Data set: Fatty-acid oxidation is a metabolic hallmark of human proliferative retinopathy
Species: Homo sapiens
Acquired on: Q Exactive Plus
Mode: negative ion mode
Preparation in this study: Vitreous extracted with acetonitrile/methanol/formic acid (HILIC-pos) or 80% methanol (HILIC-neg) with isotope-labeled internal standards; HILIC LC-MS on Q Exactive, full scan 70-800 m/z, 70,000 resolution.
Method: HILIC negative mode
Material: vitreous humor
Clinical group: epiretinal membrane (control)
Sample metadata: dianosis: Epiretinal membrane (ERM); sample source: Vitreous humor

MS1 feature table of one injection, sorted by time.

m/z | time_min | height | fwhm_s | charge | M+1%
349.050 | 3.85 | 2.6e5 | 4 | - | -
254.961 | 3.85 | 2.4e5 | 3 | - | -
230.065 | 3.85 | 1.7e5 | 3 | - | -
268.042 | 3.85 | 4.3e5 | 5 | - | -
432.048 | 3.85 | 4.3e5 | 4 | - | -
267.046 | 3.85 | 3.0e5 | 6 | - | -
635.360 | 3.85 | 2.9e5 | 8 | 1 | 54
143.024 | 3.85 | 2.9e5 | 6 | - | -
246.981 | 3.85 | 2.6e5 | 2 | - | -
285.047 | 3.85 | 2.5e5 | 5 | - | -
208.020 | 3.85 | 1.8e5 | 1 | - | -
122.022 | 3.86 | 3.5e5 | 2 | - | -
74.025 | 3.86 | 3.2e5 | 6 | - | -
223.009 | 3.86 | 2.2e5 | 3 | - | -
136.991 | 3.86 | 2.1e5 | 1 | - | -
253.021 | 3.86 | 2.0e5 | 2 | - | -
329.128 | 3.86 | 2.0e5 | 3 | - | -
434.300 | 3.86 | 3.5e5 | 13 | - | -
213.075 | 3.86 | 3.2e5 | 8 | - | -
510.296 | 3.86 | 1.7e5 | 8 | - | -
216.049 | 3.87 | 8.4e5 | 4 | - | -
507.295 | 3.87 | 1.8e5 | 3 | - | -
209.073 | 3.87 | 1.6e5 | 2 | - | -
467.302 | 3.87 | 4.5e5 | 24 | - | -
212.067 | 3.87 | 3.8e5 | 8 | - | -
212.055 | 3.87 | 1.8e5 | 2 | - | -
80.917 | 3.88 | 1.7e6 | 2 | - | -
130.051 | 3.88 | 4.1e5 | 7 | - | -
160.922 | 3.88 | 2.4e5 | 2 | - | -
527.323 | 3.88 | 1.9e5 | 7 | - | -
212.090 | 3.88 | 1.6e5 | 2 | - | -
171.139 | 3.88 | 1.6e5 | 4 | - | -
214.079 | 3.89 | 2.1e5 | 2 | - | -
141.071 | 3.89 | 3.2e5 | 5 | - | -
439.019 | 3.90 | 3.2e5 | 4 | - | -
485.025 | 3.90 | 2.0e5 | 3 | - | -
328.985 | 3.90 | 1.5e5 | 2 | - | -
508.317 | 3.90 | 3.0e5 | 2 | - | -
214.082 | 3.90 | 2.4e5 | 6 | - | -
521.022 | 3.90 | 2.1e5 | 3 | - | -
